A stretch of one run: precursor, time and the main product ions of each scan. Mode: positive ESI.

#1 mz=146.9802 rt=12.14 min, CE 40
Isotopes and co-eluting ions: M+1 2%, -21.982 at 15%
123.964/100
106.861/21
106.521/20
82.513/22
82.332/22
69.734/23
65.766/21
64.928/47

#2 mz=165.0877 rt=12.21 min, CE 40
165.088/37
119.036/3
118.079/100
102.071/4
100.056/12
89.068/18
88.060/5
60.057/3

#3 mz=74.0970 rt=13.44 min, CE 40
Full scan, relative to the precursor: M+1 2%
74.097/100
64.561/3
56.547/3

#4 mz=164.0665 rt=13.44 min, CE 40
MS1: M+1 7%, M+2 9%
120.543/77
118.094/89
108.036/74
88.356/100
88.134/72
86.524/68
81.922/82
72.394/70
56.547/79
51.289/82

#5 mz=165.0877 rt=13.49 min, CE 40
165.087/42
157.081/11
118.079/100
100.056/8
89.068/25
57.933/8

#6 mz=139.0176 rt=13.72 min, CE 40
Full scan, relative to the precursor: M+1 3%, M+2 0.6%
135.204/90
102.304/100
78.853/87
62.656/85
58.909/92

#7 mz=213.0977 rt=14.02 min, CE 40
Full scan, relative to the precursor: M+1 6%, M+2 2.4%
213.098/100
186.930/14
149.657/14
83.859/11
58.487/14

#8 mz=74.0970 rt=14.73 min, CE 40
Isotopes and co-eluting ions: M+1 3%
74.097/100
62.658/2
54.693/2

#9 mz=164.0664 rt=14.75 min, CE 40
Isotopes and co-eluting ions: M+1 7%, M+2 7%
118.656/100
88.885/90

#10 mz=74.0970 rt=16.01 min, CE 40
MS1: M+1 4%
74.097/100
55.006/2
52.223/3

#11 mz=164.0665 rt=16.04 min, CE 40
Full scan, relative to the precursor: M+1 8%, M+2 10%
152.151/100
122.672/87
115.403/82
100.528/76
97.497/78
88.355/93
64.127/79

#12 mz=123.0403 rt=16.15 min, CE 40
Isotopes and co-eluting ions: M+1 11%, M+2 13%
118.035/100
100.025/92
67.912/7

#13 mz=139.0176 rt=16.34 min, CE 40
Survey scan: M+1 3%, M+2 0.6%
121.902/55
121.040/66
93.044/62
56.966/100

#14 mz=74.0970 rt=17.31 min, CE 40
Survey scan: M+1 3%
74.097/100
62.777/3
62.658/2
56.549/3
53.511/2
50.635/2

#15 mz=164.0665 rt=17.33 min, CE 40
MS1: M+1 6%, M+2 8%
157.083/100
137.860/86
80.779/82
80.244/76
67.793/96
57.213/82
51.276/95

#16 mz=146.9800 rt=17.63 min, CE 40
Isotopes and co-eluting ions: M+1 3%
123.964/100
115.608/21
110.385/23
88.799/20
88.358/27
73.338/23
64.928/51
53.139/19
50.072/22

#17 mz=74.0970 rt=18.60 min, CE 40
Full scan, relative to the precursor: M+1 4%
74.097/100
62.657/3
61.755/3

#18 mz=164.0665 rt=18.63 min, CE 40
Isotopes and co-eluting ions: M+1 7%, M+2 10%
133.843/100
116.436/88
88.355/85
67.527/82
63.192/77
62.096/80
58.046/79
57.442/94
52.880/99

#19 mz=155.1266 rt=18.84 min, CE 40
137.103/49
135.219/10
123.896/10
95.300/10
90.095/100
51.273/8

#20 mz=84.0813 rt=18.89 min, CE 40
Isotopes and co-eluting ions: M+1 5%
84.081/100
72.978/4
56.050/31
55.957/4

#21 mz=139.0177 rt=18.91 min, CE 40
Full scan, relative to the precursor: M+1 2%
133.846/80
121.040/92
112.027/72
68.054/65
56.965/100

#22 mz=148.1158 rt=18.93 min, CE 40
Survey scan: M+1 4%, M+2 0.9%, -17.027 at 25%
131.090/35
88.357/12
85.085/100
84.082/26
69.621/12
57.429/9

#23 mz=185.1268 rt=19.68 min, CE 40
185.127/87
122.085/35
77.044/24
75.076/100
64.051/55

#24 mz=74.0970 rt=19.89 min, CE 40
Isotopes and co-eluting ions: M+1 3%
74.097/100
62.455/3

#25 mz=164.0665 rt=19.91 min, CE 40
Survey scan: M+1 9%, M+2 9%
157.077/95
133.844/79
115.407/100
97.521/90
63.550/100
55.742/81
54.299/85

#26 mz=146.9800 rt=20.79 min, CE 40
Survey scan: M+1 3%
123.964/100
96.766/19
95.388/19
84.081/77
64.928/47

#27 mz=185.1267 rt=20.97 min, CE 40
185.126/45
107.014/25
75.076/100
71.920/27
64.051/42

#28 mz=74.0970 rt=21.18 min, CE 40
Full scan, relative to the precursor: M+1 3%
74.097/100
69.812/3
66.829/2
64.890/2
64.704/2
59.876/2

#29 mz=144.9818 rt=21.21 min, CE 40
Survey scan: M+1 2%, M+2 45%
121.966/100
79.166/18
62.930/51
62.413/21
60.063/20
58.363/20
56.161/22

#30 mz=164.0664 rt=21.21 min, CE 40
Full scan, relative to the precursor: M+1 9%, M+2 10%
133.838/99
122.801/84
79.872/97
72.200/96
63.522/85
59.407/100
58.505/93
50.381/81

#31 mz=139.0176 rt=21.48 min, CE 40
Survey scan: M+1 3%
121.040/100
82.067/61
56.966/78

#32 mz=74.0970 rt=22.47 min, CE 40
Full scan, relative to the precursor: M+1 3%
74.097/100

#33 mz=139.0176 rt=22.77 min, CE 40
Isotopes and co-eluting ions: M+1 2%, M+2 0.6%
121.051/50
121.040/73
104.874/49
56.965/100

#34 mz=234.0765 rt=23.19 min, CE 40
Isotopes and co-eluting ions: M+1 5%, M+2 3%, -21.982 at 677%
234.076/75
166.210/34
144.992/100
129.948/35

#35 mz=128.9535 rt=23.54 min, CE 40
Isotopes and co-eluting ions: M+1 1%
128.954/100
96.999/21
75.939/18
62.982/29

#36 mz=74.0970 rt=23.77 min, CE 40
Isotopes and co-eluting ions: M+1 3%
74.097/100
56.767/2

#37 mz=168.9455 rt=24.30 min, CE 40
128.954/100
118.831/9
102.751/8
78.102/8
68.745/8
59.492/10

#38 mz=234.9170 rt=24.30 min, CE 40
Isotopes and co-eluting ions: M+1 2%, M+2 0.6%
128.954/100
69.078/7
65.895/7

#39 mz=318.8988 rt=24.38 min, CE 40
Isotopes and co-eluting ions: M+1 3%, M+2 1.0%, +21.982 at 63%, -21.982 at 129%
274.910/59
234.917/9
217.011/31
216.986/8
185.982/5
128.954/100
125.003/5
80.994/5
62.983/6

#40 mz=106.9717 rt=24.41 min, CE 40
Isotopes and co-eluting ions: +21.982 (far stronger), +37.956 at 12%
83.620/96
73.064/85
71.312/100
58.909/96
56.987/85

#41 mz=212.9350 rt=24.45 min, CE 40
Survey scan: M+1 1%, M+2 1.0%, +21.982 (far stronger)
198.811/56
128.954/100
113.003/51

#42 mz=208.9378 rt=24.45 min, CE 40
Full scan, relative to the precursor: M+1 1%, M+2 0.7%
186.937/8
157.073/8
146.113/8
128.953/100

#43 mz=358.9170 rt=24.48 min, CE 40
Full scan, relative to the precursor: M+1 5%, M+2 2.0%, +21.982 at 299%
259.049/60
234.921/64
226.183/64
128.955/100

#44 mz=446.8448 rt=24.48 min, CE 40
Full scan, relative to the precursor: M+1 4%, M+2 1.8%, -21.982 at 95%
446.846/95
340.881/13
226.190/6
217.896/4
157.073/5
128.954/100
65.960/4
62.982/7

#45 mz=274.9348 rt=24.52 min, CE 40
234.918/9
209.112/4
169.950/4
133.849/6
128.954/100
115.146/4
91.095/4
67.957/3
62.982/6
51.966/4

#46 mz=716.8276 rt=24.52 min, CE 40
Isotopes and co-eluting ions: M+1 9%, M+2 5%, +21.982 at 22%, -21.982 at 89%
710.144/8
555.162/8
530.827/33
499.828/50
486.838/100
446.841/24
399.938/7
226.198/8
186.936/7
128.953/89

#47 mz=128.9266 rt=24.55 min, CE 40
115.403/6
90.188/5
62.982/100
61.975/8

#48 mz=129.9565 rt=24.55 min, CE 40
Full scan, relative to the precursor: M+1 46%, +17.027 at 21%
129.957/100
115.403/9
90.127/6
79.227/7
74.797/6
69.812/6
68.305/7
62.982/28
57.189/6
55.319/7

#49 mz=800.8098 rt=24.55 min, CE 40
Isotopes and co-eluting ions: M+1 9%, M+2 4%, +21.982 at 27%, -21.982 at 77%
798.928/6
614.807/6
583.810/10
581.575/8
552.811/100
461.659/7
279.265/5
274.034/5
157.075/6
128.954/42

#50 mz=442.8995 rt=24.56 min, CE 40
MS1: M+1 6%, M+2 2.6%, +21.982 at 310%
369.945/10
303.544/22
215.656/25
215.630/100
129.413/9
115.408/12
100.482/9
88.764/9
57.419/11

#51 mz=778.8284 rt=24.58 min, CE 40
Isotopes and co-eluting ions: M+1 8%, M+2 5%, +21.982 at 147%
774.252/10
530.826/32
486.840/73
434.106/7
431.277/7
420.378/9
253.223/7
215.191/100
199.249/7
128.954/54

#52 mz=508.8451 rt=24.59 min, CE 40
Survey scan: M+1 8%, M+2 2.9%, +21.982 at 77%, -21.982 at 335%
446.848/100
336.896/13
186.937/18
133.842/13
132.973/14
128.954/73
50.080/12

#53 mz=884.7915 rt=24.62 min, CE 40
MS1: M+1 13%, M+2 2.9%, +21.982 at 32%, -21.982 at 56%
636.792/28
605.792/11
592.796/19
404.258/7
279.245/8
223.746/7
214.982/11
214.957/100
212.164/7
157.082/8
152.888/6
133.847/7
128.953/30
70.928/7
54.067/7

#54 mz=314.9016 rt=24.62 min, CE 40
314.902/57
290.160/35
203.236/34
186.941/42
144.130/39
128.954/100
70.091/32
52.991/30

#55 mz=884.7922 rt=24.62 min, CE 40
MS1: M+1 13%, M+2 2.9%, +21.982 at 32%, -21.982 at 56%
636.790/56
611.179/24
605.787/59
592.800/71
288.749/20
186.939/23
133.844/22
128.953/100

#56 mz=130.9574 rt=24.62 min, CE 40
130.957/100
58.761/87
56.150/87

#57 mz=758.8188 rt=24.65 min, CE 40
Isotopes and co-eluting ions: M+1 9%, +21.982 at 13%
711.102/42
609.615/24
541.819/65
519.826/36
456.032/23
433.939/23
353.401/25
279.231/23
147.122/22
128.954/100
63.952/24
63.021/20

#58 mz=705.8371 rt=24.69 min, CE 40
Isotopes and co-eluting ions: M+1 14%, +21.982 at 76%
625.131/34
466.840/100
186.931/33
128.953/42

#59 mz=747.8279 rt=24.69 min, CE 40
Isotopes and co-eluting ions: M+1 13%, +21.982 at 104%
710.303/66
683.884/58
621.854/45
328.837/46
279.243/60
222.817/49
219.779/47
157.075/62
128.954/100
52.948/36

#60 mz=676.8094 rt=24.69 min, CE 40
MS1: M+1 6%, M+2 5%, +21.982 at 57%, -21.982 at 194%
628.344/7
552.810/100
407.466/6
392.021/5
160.904/5
139.129/5
128.954/67
110.914/5

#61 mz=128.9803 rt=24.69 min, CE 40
69.813/8
69.378/6
62.982/100
61.975/11
61.470/6

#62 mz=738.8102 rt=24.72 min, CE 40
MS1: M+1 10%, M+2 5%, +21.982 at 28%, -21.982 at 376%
709.907/13
610.278/11
552.811/100
529.177/10
522.496/11
169.981/10
128.954/54
58.961/10

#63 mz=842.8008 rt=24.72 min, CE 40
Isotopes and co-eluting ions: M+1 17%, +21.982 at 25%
709.941/43
594.797/100
572.806/61
128.954/57
96.088/36
53.900/34

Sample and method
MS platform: Thermo Q Exactive Orbitrap
Run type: medium control
Treatment: untreated
Material: DMEM with 10% fetal bovine serum
This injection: group: NT; chromatography: HILIC; SeQuant ZIC-pHILIC 5um polymer, 150x2.1mm
Data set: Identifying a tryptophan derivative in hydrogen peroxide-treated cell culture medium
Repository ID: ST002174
